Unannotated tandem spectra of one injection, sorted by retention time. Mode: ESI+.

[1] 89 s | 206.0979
{139.0524, 9999}
{148.0562, 4523}
{188.9743, 2219}
{188.0698, 1959}
{170.9582, 1854}
{97.9672, 1018}
{145.0491, 980}
{186.9665, 922}
{200.9441, 845}
{134.9410, 797}
{165.0340, 768}
{139.1750, 663}
{147.0238, 663}
{132.9023, 375}

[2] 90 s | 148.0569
{139.0514, 9999}
{148.0562, 3225}
{126.0448, 3042}
{96.0301, 1126}
{106.9699, 965}
{114.0435, 804}
{120.0219, 796}
{84.9582, 724}
{119.0045, 724}
{140.0519, 716}
{133.0175, 708}
{123.0508, 676}
{113.0368, 595}
{130.0094, 499}

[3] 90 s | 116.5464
{114.0446, 9999}
{116.5503, 5722}
{106.4951, 5019}

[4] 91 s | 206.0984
{148.0599, 9999}
{139.0518, 9843}
{188.9707, 1516}
{135.1173, 1176}
{188.0663, 1098}
{165.0362, 894}
{167.0364, 835}
{181.0427, 807}
{134.9404, 768}
{151.0180, 758}
{162.0061, 729}
{192.0675, 709}
{182.9864, 661}
{160.0732, 651}

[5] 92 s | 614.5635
{154.0598, 9999}
{154.0735, 9428}
{530.7707, 7480}
{538.7997, 5878}
{489.8110, 4770}
{155.0759, 4389}
{547.5236, 4274}
{154.1072, 4045}
{380.4142, 4008}
{556.5259, 3969}
{398.8718, 3701}
{559.9087, 3435}
{512.7520, 3396}
{503.5691, 3359}

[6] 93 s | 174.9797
{174.9816, 9999}
{154.0567, 7729}
{106.9935, 1817}
{156.9650, 1133}
{141.0466, 959}
{119.0375, 829}
{155.0575, 801}
{145.0158, 786}
{117.0029, 642}
{132.0444, 613}
{157.9801, 563}
{118.0249, 476}
{158.0005, 447}

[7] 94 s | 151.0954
{89.0585, 9999}
{135.1049, 4032}
{127.0141, 3429}
{141.0500, 3240}
{134.9833, 3048}
{134.9370, 3016}
{117.0912, 2286}
{118.1161, 825}

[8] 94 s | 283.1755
{263.1029, 9999}
{154.0547, 9569}
{239.1490, 9320}
{283.1743, 5073}
{212.9165, 4892}
{253.9019, 3713}
{269.1640, 3535}
{269.9252, 3535}
{163.0217, 3501}
{87.0440, 3286}
{221.1286, 3249}
{240.1495, 3215}
{133.0866, 3034}
{216.0448, 3034}

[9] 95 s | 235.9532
{219.0539, 9999}
{209.0691, 4174}
{191.0612, 2717}
{189.0470, 1877}
{198.9278, 1731}
{173.0501, 1105}
{207.0287, 854}
{151.0262, 781}
{89.0592, 773}
{115.0053, 766}
{210.0756, 759}
{171.0356, 699}
{182.9312, 648}
{208.0659, 633}

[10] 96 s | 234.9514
{234.9521, 9999}
{219.0546, 5683}
{209.0719, 1765}
{216.9394, 1483}
{191.0630, 1086}
{139.0552, 735}
{149.0097, 657}
{198.9345, 645}
{207.0440, 640}
{205.0165, 589}
{218.9301, 498}
{154.0736, 481}
{130.9842, 475}
{220.0037, 447}

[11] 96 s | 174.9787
{154.0568, 9999}
{164.9999, 4414}
{156.9673, 3924}
{110.0327, 3735}
{170.9612, 3622}
{159.0027, 3319}
{131.9747, 3019}
{138.9598, 2679}
{116.9777, 2640}
{132.9514, 1924}

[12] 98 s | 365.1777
{365.1809, 9999}
{345.3773, 1066}
{293.0336, 996}
{319.1031, 976}
{327.8887, 976}
{318.9061, 936}
{101.0597, 897}
{223.1552, 897}
{330.9937, 897}
{143.1176, 777}
{277.1121, 757}
{317.2021, 747}
{204.0243, 717}
{254.8992, 717}

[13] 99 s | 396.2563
{158.1184, 9999}
{239.1539, 5971}
{396.2577, 3679}
{133.0816, 2062}
{357.8640, 1752}
{368.8750, 1631}
{281.0842, 1388}
{299.3454, 1388}
{349.0526, 1348}
{194.0753, 1186}
{159.1199, 1132}
{366.8701, 1105}
{387.3885, 1105}
{308.1251, 1024}

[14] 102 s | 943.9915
{943.9897, 9999}
{420.4059, 1235}
{848.6723, 1049}
{535.2186, 926}
{845.6184, 813}
{742.7422, 782}
{832.7154, 782}
{664.6851, 771}
{657.9885, 751}
{832.6500, 751}
{424.9775, 679}
{823.6257, 638}
{840.3911, 627}
{509.8105, 514}

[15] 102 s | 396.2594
{158.1169, 9999}
{239.1487, 4343}
{396.2598, 3845}
{95.0856, 3110}
{279.0746, 2156}
{366.8495, 1611}
{367.8623, 1278}
{219.0630, 1244}
{271.9264, 1233}
{362.2075, 1211}
{356.8562, 1055}
{133.0863, 1044}
{263.0334, 1044}
{308.9030, 1033}

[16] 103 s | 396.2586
{158.1165, 9999}
{239.1480, 7421}
{263.1076, 1604}
{369.8745, 1449}
{159.1295, 1242}
{311.0041, 1232}
{191.0661, 1190}
{239.2123, 1170}
{159.0718, 1097}
{262.9157, 1066}
{341.8907, 1004}
{303.0723, 962}
{240.1878, 942}
{311.9039, 942}

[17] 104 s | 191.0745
{191.0750, 9999}
{162.0080, 4401}
{174.9834, 1941}
{143.9955, 1795}
{123.0393, 1636}
{166.9826, 1329}
{107.0487, 1304}
{165.1018, 1304}
{118.9290, 1236}
{145.0080, 1157}
{147.1756, 1011}
{155.9886, 1011}
{156.9428, 958}
{127.1153, 944}

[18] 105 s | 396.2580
{158.1177, 9999}
{239.1492, 8515}
{396.2563, 3161}
{240.1493, 2771}
{177.1070, 1056}
{367.9897, 1041}
{351.1334, 1026}
{369.3888, 896}
{341.8620, 834}
{338.8815, 796}
{95.0852, 766}
{312.1219, 758}
{123.0856, 720}
{265.1042, 697}

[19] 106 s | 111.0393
{88.0274, 9999}
{97.0321, 6059}
{77.9990, 4978}
{75.9421, 2164}

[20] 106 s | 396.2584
{158.1174, 9999}
{239.1481, 7338}
{396.2578, 3774}
{307.1048, 1278}
{159.1227, 1152}
{141.0928, 946}
{133.0877, 931}
{351.1307, 906}
{123.0826, 820}
{95.0901, 770}
{263.1008, 539}
{393.8144, 539}
{258.8827, 508}
{272.9555, 498}

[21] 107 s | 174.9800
{154.0566, 9999}
{174.9788, 5546}
{157.9680, 703}
{156.0509, 635}
{156.9642, 630}
{154.0820, 592}
{145.9609, 558}
{163.0644, 544}
{116.9631, 506}
{101.0152, 428}
{132.0436, 409}
{97.9942, 399}
{158.0021, 270}

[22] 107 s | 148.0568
{139.0517, 9999}
{148.0571, 4204}
{126.0439, 1396}
{117.0378, 502}
{140.0501, 439}
{112.0154, 256}
{100.9916, 225}
{137.0212, 225}
{135.0464, 201}

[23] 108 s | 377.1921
{258.1216, 9999}
{139.0520, 5288}
{263.1078, 2798}
{148.0563, 933}
{264.1070, 777}
{259.1202, 550}
{260.1211, 399}
{277.0968, 363}
{140.0575, 302}
{350.8626, 267}
{320.8810, 265}
{251.0818, 254}
{193.0625, 208}
{261.1326, 206}

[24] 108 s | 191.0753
{191.0741, 9999}
{162.0045, 1120}
{174.9745, 1007}
{147.0461, 882}
{172.9587, 547}
{169.0621, 520}
{171.9615, 428}
{167.9659, 346}
{181.0418, 249}
{110.0310, 227}

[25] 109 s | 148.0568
{139.0513, 9999}
{148.0560, 4340}
{126.0439, 1720}
{117.0396, 850}
{137.0157, 286}
{139.1037, 252}
{97.0092, 225}
{138.9704, 223}

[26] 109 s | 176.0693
{176.0702, 9999}
{154.0575, 3881}
{156.9727, 763}
{167.0183, 513}
{148.0249, 410}
{155.0554, 399}
{132.0421, 374}
{145.0268, 356}
{146.9678, 349}
{164.0760, 339}
{141.0470, 314}
{163.0241, 264}
{125.0019, 257}
{137.0382, 253}

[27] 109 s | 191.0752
{191.0748, 9999}
{169.0617, 1017}
{132.0412, 704}
{152.9342, 504}
{97.9934, 407}
{143.9999, 378}
{161.0119, 374}
{137.0146, 362}
{139.0484, 346}
{174.9840, 346}
{160.0542, 341}
{113.0352, 337}
{162.0505, 309}
{188.9751, 305}

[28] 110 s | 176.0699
{176.0701, 9999}
{154.0569, 3679}
{100.9892, 399}
{156.9688, 386}
{110.0310, 308}
{141.0498, 306}
{163.0258, 298}
{134.0418, 251}
{126.0438, 249}
{89.0661, 232}
{140.9561, 226}
{137.9705, 213}
{158.0067, 209}
{138.9564, 198}

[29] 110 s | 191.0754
{191.0757, 9999}
{160.0565, 3791}
{143.9957, 1805}
{169.0611, 1544}
{162.0056, 1003}
{147.0544, 426}
{163.0555, 426}
{175.0316, 401}
{119.0023, 373}
{154.0565, 369}
{174.9733, 315}
{168.0372, 307}
{163.0104, 295}
{132.0464, 287}

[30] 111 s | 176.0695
{176.0701, 9999}
{154.0567, 3122}
{141.0509, 557}
{119.0347, 388}
{132.0445, 300}
{106.9937, 244}
{156.9614, 216}
{145.0474, 211}
{158.0016, 199}
{133.9799, 169}
{139.0537, 147}
{142.9853, 130}
{132.0624, 129}
{154.1252, 128}

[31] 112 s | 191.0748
{191.0767, 9999}
{138.0434, 1472}
{160.0565, 1308}
{147.0497, 978}
{143.9978, 427}
{130.0507, 397}
{169.0618, 391}
{174.9731, 391}
{162.0105, 349}
{174.9565, 343}
{189.0396, 313}
{130.9962, 298}
{171.0313, 274}
{103.0773, 256}

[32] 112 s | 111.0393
{88.0214, 9999}
{90.0024, 7084}
{74.9758, 6406}
{98.0208, 5883}
{79.0185, 5000}
{99.0810, 1354}

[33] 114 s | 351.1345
{351.1326, 9999}
{349.1850, 1356}
{215.0201, 978}
{333.0274, 964}
{191.0604, 902}
{307.1028, 765}
{255.0464, 760}
{263.0892, 727}
{219.0565, 709}
{307.1624, 695}
{307.9055, 595}
{335.0260, 562}
{307.0338, 557}
{157.0196, 501}

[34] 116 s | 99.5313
{88.0228, 9999}
{79.0179, 7118}
{97.0261, 6044}

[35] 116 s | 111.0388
{88.0242, 9999}
{99.0155, 2600}
{100.0340, 2387}
{79.0191, 1961}
{103.1219, 448}
{97.0958, 426}

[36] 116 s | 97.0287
{97.0269, 9999}
{78.9982, 8346}

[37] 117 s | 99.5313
{88.0230, 9999}
{97.0283, 5947}
{79.0182, 3361}
{96.0094, 2873}

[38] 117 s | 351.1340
{219.0536, 9999}
{237.0610, 8083}
{349.1857, 6502}
{263.0821, 5951}
{307.1087, 5928}
{273.0578, 5477}
{333.0195, 3816}
{333.0362, 3626}
{215.0134, 3391}
{238.9661, 3005}
{255.0576, 3005}
{266.9544, 2794}
{296.8981, 2665}
{209.0690, 2644}

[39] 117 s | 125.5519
{84.9605, 9999}
{97.0081, 7426}
{106.9959, 7426}
{99.0077, 6520}
{105.0375, 5283}
{122.0437, 5189}
{115.0234, 4570}
{88.9512, 4235}
{106.9627, 3047}
{113.9615, 666}

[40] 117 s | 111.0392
{97.0294, 9999}
{88.0243, 6948}
{96.0071, 3147}
{90.9443, 1463}
{91.9074, 872}
{107.9899, 872}

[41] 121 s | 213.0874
{213.0873, 9999}
{169.0681, 828}
{193.0402, 705}
{173.9288, 627}
{147.0489, 531}
{175.9331, 481}
{160.0605, 412}
{188.9218, 366}
{201.0462, 354}
{189.0113, 343}
{193.9469, 300}
{193.9809, 289}
{192.9722, 250}
{194.9427, 243}

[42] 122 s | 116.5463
{114.0429, 9999}
{115.0111, 5659}
{105.0309, 5312}
{82.9745, 3828}

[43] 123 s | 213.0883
{213.0877, 9999}
{191.0791, 1265}
{154.0641, 610}
{163.9646, 478}
{204.9468, 464}
{200.9430, 393}
{160.0540, 389}
{205.0400, 380}
{195.1755, 354}
{173.0650, 301}
{125.9842, 278}
{175.0256, 234}
{138.0374, 203}
{203.1050, 155}

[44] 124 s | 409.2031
{409.2037, 9999}
{321.1224, 1178}
{207.0494, 457}
{359.3551, 399}
{251.0807, 391}
{242.9364, 283}
{385.0173, 231}
{130.0502, 217}
{294.8376, 217}
{387.9213, 212}
{322.1827, 198}
{281.1605, 193}
{359.8737, 187}
{396.8613, 187}

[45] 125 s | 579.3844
{280.1898, 9999}
{297.2165, 8041}
{579.3862, 7529}
{283.1754, 3994}
{281.1924, 2315}
{234.1859, 1793}
{298.2211, 1371}
{321.1222, 787}
{284.1765, 482}
{235.1887, 470}
{299.2192, 251}

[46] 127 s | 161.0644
{161.0648, 9999}
{139.0517, 2041}
{148.0563, 588}
{126.0440, 486}
{117.0384, 264}
{145.0181, 142}
{113.0363, 121}
{100.9929, 95}
{119.0024, 80}
{95.0250, 71}
{140.0508, 65}

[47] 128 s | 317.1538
{176.0688, 9999}
{154.0571, 1244}
{161.0639, 857}
{244.1103, 848}
{264.9171, 801}
{177.0672, 716}
{297.2134, 698}
{314.9173, 632}
{172.1102, 547}
{315.2235, 509}
{180.1547, 283}

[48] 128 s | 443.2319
{161.0647, 9999}
{395.1577, 6635}
{302.1487, 4460}
{396.1668, 1400}
{158.1179, 1160}
{307.1062, 1075}
{351.1327, 942}
{441.2896, 894}
{263.0789, 839}
{283.1708, 587}
{162.0655, 461}
{440.2891, 448}
{159.1195, 438}
{207.0545, 413}

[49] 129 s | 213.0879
{213.0876, 9999}
{160.0567, 4743}
{182.0701, 1645}
{167.0643, 550}
{147.0475, 438}
{145.0514, 330}
{191.0726, 320}
{193.0371, 288}
{132.0419, 273}
{154.0558, 222}
{200.9472, 188}
{169.0618, 143}
{136.9485, 142}
{123.0366, 139}

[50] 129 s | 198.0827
{198.0827, 9999}
{176.0695, 1617}
{154.0560, 1132}
{132.0424, 236}
{163.0268, 210}
{175.0293, 166}
{177.0703, 142}
{167.0652, 132}
{174.9785, 118}
{189.0420, 82}
{138.9239, 73}
{145.0171, 70}
{193.0380, 63}
{140.0461, 61}

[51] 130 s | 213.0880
{213.0885, 9999}
{160.0564, 3298}
{182.0707, 1175}
{145.0541, 796}
{191.0745, 489}
{167.0623, 319}
{195.1224, 257}
{138.0421, 207}
{147.0503, 191}
{132.0454, 175}
{175.0374, 138}
{139.0535, 125}
{116.0306, 118}
{154.0575, 113}

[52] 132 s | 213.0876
{213.0871, 9999}
{160.0561, 4638}
{182.0710, 4187}
{145.0501, 1110}
{167.0632, 986}
{142.9858, 763}
{162.0544, 716}
{104.0291, 675}
{154.0690, 663}
{191.0701, 628}
{190.0535, 581}
{168.0471, 569}
{200.9465, 505}
{172.0340, 464}

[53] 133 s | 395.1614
{395.1622, 9999}
{351.1323, 1094}
{307.1025, 439}
{219.0535, 417}
{263.0785, 372}
{393.1743, 293}
{352.1355, 237}
{207.0513, 234}
{251.0772, 188}
{376.9180, 182}
{310.1926, 178}
{171.0343, 172}
{289.3419, 155}
{205.0392, 151}

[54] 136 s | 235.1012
{235.1017, 9999}
{182.0688, 1504}
{213.0891, 746}
{160.0569, 619}
{167.0643, 390}
{204.0850, 379}
{219.0532, 319}
{154.0567, 236}
{145.0515, 219}
{191.0768, 216}
{175.0295, 163}
{176.0678, 140}
{216.9462, 131}
{157.0169, 89}

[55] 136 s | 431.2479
{431.2487, 9999}
{133.0854, 1297}
{101.0595, 1246}
{145.0868, 1147}
{395.1564, 790}
{207.1215, 756}
{281.1581, 748}
{269.1559, 565}
{325.1901, 477}
{225.1317, 403}
{99.0418, 392}
{189.1139, 384}
{134.0887, 338}
{177.1125, 330}

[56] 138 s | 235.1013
{235.1015, 9999}
{182.0690, 3303}
{167.0664, 1330}
{160.0573, 932}
{204.0800, 837}
{147.0474, 822}
{145.0538, 599}
{189.0744, 500}
{213.0892, 470}
{216.9403, 436}
{164.0337, 364}
{162.0695, 341}
{207.0501, 337}
{161.0122, 330}

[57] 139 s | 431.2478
{431.2476, 9999}
{145.0863, 1432}
{133.0863, 1426}
{189.1137, 1124}
{101.0597, 1078}
{263.1495, 720}
{207.1237, 638}
{251.1474, 563}
{387.2184, 550}
{327.2011, 506}
{383.1321, 440}
{208.1275, 433}
{264.1534, 372}
{87.0440, 334}

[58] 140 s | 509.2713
{507.4933, 9999}
{461.1654, 6904}
{464.8693, 5834}
{507.5676, 5356}
{395.8032, 5200}
{314.8779, 4682}
{499.7433, 4404}
{295.0483, 4284}
{468.8381, 4087}
{470.8028, 4087}
{229.9258, 4008}
{452.8458, 4008}
{479.1321, 3889}
{461.2124, 3850}

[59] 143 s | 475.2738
{475.2739, 9999}
{101.0606, 1267}
{133.0861, 1174}
{145.0855, 936}
{313.1857, 701}
{251.1502, 660}
{189.1139, 607}
{163.0950, 432}
{89.0596, 403}
{207.1234, 367}
{269.1588, 317}
{139.0746, 285}
{99.0440, 275}
{369.2074, 272}

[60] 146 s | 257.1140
{257.1146, 9999}
{204.0803, 1654}
{167.0645, 1283}
{182.0723, 1080}
{160.0594, 608}
{226.0952, 373}
{145.0538, 370}
{189.0852, 346}
{219.0513, 330}
{183.0708, 323}
{235.1077, 248}
{165.1099, 235}
{131.1051, 233}
{89.0641, 226}

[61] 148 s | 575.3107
{205.0913, 9999}
{390.2007, 1662}
{409.1732, 734}
{390.7036, 537}
{183.0779, 410}
{206.0925, 311}
{207.0885, 277}
{572.2996, 247}

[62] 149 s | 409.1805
{409.1833, 9999}
{407.1879, 417}
{383.6524, 67}
{212.9504, 64}
{365.1412, 61}
{207.0595, 55}
{317.0712, 51}
{394.2076, 51}
{327.9513, 50}

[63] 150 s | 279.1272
{279.1273, 9999}
{204.0833, 1019}
{226.0979, 717}
{257.1147, 577}
{189.0754, 468}
{182.0701, 380}
{211.0925, 274}
{167.0631, 211}
{176.0702, 192}
{207.0543, 164}
{175.0283, 152}
{213.0902, 143}
{219.0534, 117}
{248.1092, 112}

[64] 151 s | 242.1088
{242.1092, 9999}
{167.0651, 2484}
{189.0778, 1385}
{220.0956, 1149}
{152.0604, 800}
{154.0565, 446}
{161.0654, 384}
{174.0747, 372}
{198.0843, 338}
{233.0697, 279}
{145.0522, 272}
{189.0438, 188}
{211.0898, 179}
{219.0542, 176}

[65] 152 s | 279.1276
{279.1279, 9999}
{204.0830, 1310}
{226.0967, 1205}
{182.0682, 1103}
{167.0658, 981}
{189.0783, 792}
{211.0924, 445}
{257.1159, 377}
{160.0572, 322}
{176.0679, 294}
{154.0558, 284}
{145.0519, 247}
{219.0542, 242}
{237.0635, 231}

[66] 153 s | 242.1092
{242.1096, 9999}
{167.0647, 3986}
{145.0508, 1363}
{220.0952, 1201}
{206.9394, 462}
{230.9264, 446}
{123.0784, 427}
{154.0741, 427}
{154.0521, 415}
{240.1647, 411}
{107.0505, 407}
{139.0517, 383}
{188.0701, 383}
{152.0673, 363}

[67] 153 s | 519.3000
{519.2998, 9999}
{133.0857, 2042}
{189.1116, 1614}
{507.4979, 1511}
{498.4856, 1145}
{475.2856, 879}
{101.0602, 797}
{145.0873, 776}
{195.1176, 576}
{413.2289, 545}
{163.0935, 528}
{431.2505, 528}
{215.1307, 493}
{269.1552, 469}

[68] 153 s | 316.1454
{316.1433, 9999}
{250.0796, 1223}
{219.0895, 1106}
{204.0839, 1072}
{246.0747, 1041}
{226.0984, 864}
{182.0678, 829}
{241.0963, 778}
{263.1124, 716}
{160.0586, 701}
{189.0761, 687}
{248.1081, 656}
{167.0708, 616}
{219.0565, 601}

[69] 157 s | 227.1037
{227.1040, 9999}
{205.0912, 1699}
{183.0779, 605}
{161.0634, 457}
{189.0426, 353}
{207.0537, 233}
{225.0645, 96}
{206.0962, 75}
{134.9439, 58}
{126.0455, 56}
{164.0264, 52}

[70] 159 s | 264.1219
{264.1221, 9999}
{167.0657, 2881}
{189.0750, 1390}
{174.0722, 1307}
{161.0644, 986}
{211.0867, 861}
{139.0532, 723}
{207.0556, 705}
{157.0825, 650}
{209.0696, 622}
{233.0691, 567}
{237.0631, 539}
{242.1117, 429}
{213.0907, 411}

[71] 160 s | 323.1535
{323.1532, 9999}
{301.1420, 1061}
{279.1259, 361}
{189.0778, 276}
{242.1118, 264}
{248.1055, 244}
{226.0986, 235}
{189.0409, 204}
{270.1196, 199}
{263.0788, 177}
{319.1068, 175}
{257.1192, 156}
{219.0566, 138}
{235.1011, 135}

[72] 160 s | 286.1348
{286.1349, 9999}
{264.1220, 1035}
{242.1095, 325}
{263.0771, 315}
{189.0438, 260}
{220.0939, 204}
{198.0831, 198}
{233.1065, 188}
{176.0713, 151}
{211.0908, 149}
{161.0626, 138}
{233.0710, 134}
{245.0655, 125}
{189.0812, 120}

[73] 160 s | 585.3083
{585.3058, 9999}
{497.2271, 1610}
{233.0665, 641}
{448.8564, 486}
{323.1506, 410}
{276.9124, 363}
{459.2466, 357}
{372.9818, 354}
{547.5169, 333}
{360.1703, 324}
{471.9340, 324}
{409.1700, 321}
{251.0848, 309}
{387.2064, 309}

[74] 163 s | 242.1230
{133.0870, 9999}
{242.1252, 8750}
{175.0555, 6464}
{191.0765, 5428}
{193.0614, 4642}
{217.0831, 4642}
{132.0601, 4214}
{232.9407, 4179}
{189.0967, 4000}
{192.9519, 3857}
{219.1134, 3285}
{170.8917, 2892}
{235.0991, 2822}
{225.1279, 2787}

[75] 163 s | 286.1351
{286.1370, 9999}
{156.0104, 4707}
{167.0630, 1562}
{189.0802, 1485}
{108.0442, 1322}
{235.0816, 1226}
{211.0910, 1011}
{199.0639, 567}
{174.0717, 533}
{276.0857, 511}
{190.0772, 459}
{196.0822, 459}
{182.0714, 444}
{157.0812, 396}

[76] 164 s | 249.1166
{249.1147, 9999}
{227.1018, 1660}
{233.0661, 709}
{205.0949, 646}
{161.0622, 501}
{198.2049, 490}
{162.0655, 487}
{174.0729, 457}
{154.0561, 446}
{210.9873, 442}
{226.0983, 405}
{208.9534, 353}
{185.9039, 349}
{238.0300, 349}

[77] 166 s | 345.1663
{345.1676, 9999}
{270.1236, 1009}
{323.1479, 524}
{227.0361, 481}
{307.1029, 444}
{305.0527, 443}
{292.1347, 409}
{248.1112, 390}
{219.0542, 365}
{189.0857, 352}
{226.1039, 326}
{176.0732, 292}
{233.0660, 274}
{271.1295, 271}

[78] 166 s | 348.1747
{348.1773, 9999}
{293.1118, 3183}
{167.0368, 2568}
{243.1448, 2418}
{327.1288, 1940}
{249.1122, 1789}
{345.6742, 1694}
{219.0728, 1639}
{269.9186, 1626}
{275.1273, 1503}
{320.9951, 1503}
{263.0869, 1489}
{193.0470, 1394}
{271.9281, 1366}

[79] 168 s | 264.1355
{166.0818, 9999}
{193.0696, 7255}
{167.0509, 4448}
{219.0791, 4382}
{154.0667, 3679}
{144.0726, 3410}
{133.0867, 3210}
{138.0511, 3210}
{246.1441, 3010}
{202.9486, 2741}
{216.9648, 2710}
{217.0504, 2575}
{144.0849, 2507}
{191.0703, 2374}

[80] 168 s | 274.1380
{274.1399, 9999}
{193.0671, 3230}
{272.1376, 2851}
{263.1114, 2330}
{219.0772, 2125}
{89.0597, 1857}
{175.0604, 1784}
{198.9292, 1366}
{264.1332, 1304}
{220.0926, 1279}
{177.1129, 1248}
{251.1880, 1216}
{237.0634, 1169}
{250.9353, 1153}

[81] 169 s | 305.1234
{282.1212, 9999}
{233.0683, 4298}
{277.0976, 4184}
{303.1779, 4056}
{189.0434, 2254}
{303.1187, 1908}
{279.8959, 1483}
{207.0596, 1426}
{211.0592, 1403}
{283.1174, 1367}
{288.1195, 1344}
{239.9622, 1287}
{229.0854, 1207}
{269.9206, 1207}

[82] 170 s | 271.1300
{271.1298, 9999}
{234.9499, 7514}
{252.9614, 3542}
{249.1198, 2754}
{233.0705, 1528}
{227.1038, 1401}
{251.0808, 1063}
{227.0384, 810}
{252.1223, 725}
{198.9286, 718}
{216.9336, 697}
{196.0842, 669}
{123.0809, 662}
{234.0709, 641}

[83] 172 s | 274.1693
{133.0862, 9999}
{89.0602, 8817}
{177.1118, 7201}
{124.0802, 1355}
{134.0894, 1168}
{102.0667, 1022}
{146.0935, 638}
{80.0575, 579}
{164.1052, 561}
{222.1382, 526}
{107.0674, 517}
{234.9478, 498}
{175.0975, 470}
{131.0684, 464}

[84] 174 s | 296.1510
{296.1490, 9999}
{184.1283, 910}
{162.0673, 905}
{294.1474, 836}
{193.0631, 762}
{235.0781, 718}
{180.9971, 580}
{256.8134, 566}
{122.0098, 556}
{228.1479, 536}
{221.9390, 482}
{129.0553, 462}
{149.0402, 462}
{243.8638, 438}

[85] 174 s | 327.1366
{304.1357, 9999}
{308.9079, 3789}
{277.0977, 3337}
{233.0711, 2680}
{312.1328, 1855}
{321.1279, 1546}
{187.0292, 1468}
{260.9594, 1366}
{272.8836, 1340}
{173.0307, 1276}
{269.9310, 1263}
{189.0451, 1237}
{212.9652, 1237}
{189.0689, 1095}

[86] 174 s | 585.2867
{583.2892, 9999}
{585.2932, 7050}
{525.2844, 2168}
{429.8427, 1215}
{518.6688, 1092}
{371.8828, 1051}
{421.8889, 1034}
{510.2446, 985}
{449.7639, 977}
{495.7951, 936}
{513.9845, 911}
{564.2304, 887}
{325.0039, 878}
{564.9340, 862}

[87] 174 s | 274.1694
{255.0474, 9999}
{216.9389, 9869}
{257.9652, 9304}
{234.9528, 9263}
{274.1707, 6305}
{252.9593, 6046}
{250.9404, 5913}
{236.9525, 5306}
{230.9313, 5044}
{255.0183, 4914}
{203.0624, 4696}
{206.1040, 4611}
{160.0535, 4567}
{250.0102, 4478}

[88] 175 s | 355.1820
{355.1804, 9999}
{237.0647, 1393}
{272.8866, 1225}
{353.1779, 1203}
{219.0500, 1069}
{352.6735, 1069}
{207.0557, 903}
{225.1299, 864}
{176.9880, 757}
{307.1451, 752}
{290.8937, 735}
{228.1594, 724}
{257.0901, 691}
{211.0860, 641}

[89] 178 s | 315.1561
{315.1562, 9999}
{293.1445, 1311}
{277.0970, 724}
{251.0817, 446}
{233.0692, 403}
{271.1311, 375}
{89.0597, 331}
{189.0436, 289}
{227.1037, 247}
{218.0996, 243}
{133.0872, 229}
{205.0912, 193}
{207.0556, 186}
{174.0719, 181}

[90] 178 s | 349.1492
{326.1463, 9999}
{347.2049, 2795}
{277.1031, 1426}
{291.1097, 1108}
{321.1294, 1028}
{225.0715, 846}
{316.1633, 761}
{139.0529, 710}
{233.0658, 676}
{329.8795, 665}
{298.8917, 642}
{137.0636, 637}
{293.8648, 608}
{302.8965, 591}

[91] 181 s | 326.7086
{133.0858, 9999}
{89.0601, 8578}
{177.1119, 5537}
{166.0891, 2441}
{283.1745, 2270}
{144.0773, 2090}
{318.1931, 1440}
{107.0705, 1322}
{239.1497, 1278}
{221.1377, 944}
{210.1169, 886}
{188.0998, 832}
{195.1226, 742}
{243.1547, 701}

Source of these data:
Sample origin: Homo sapiens
Mass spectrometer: maXis
Run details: extract: ethanol-water 1:1; material: facial skin swab; clinical group: healthy; method: C18 reverse phase, ESI positive, maXis
Data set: Shiseido skin samples
Keywords: skin, beauty products
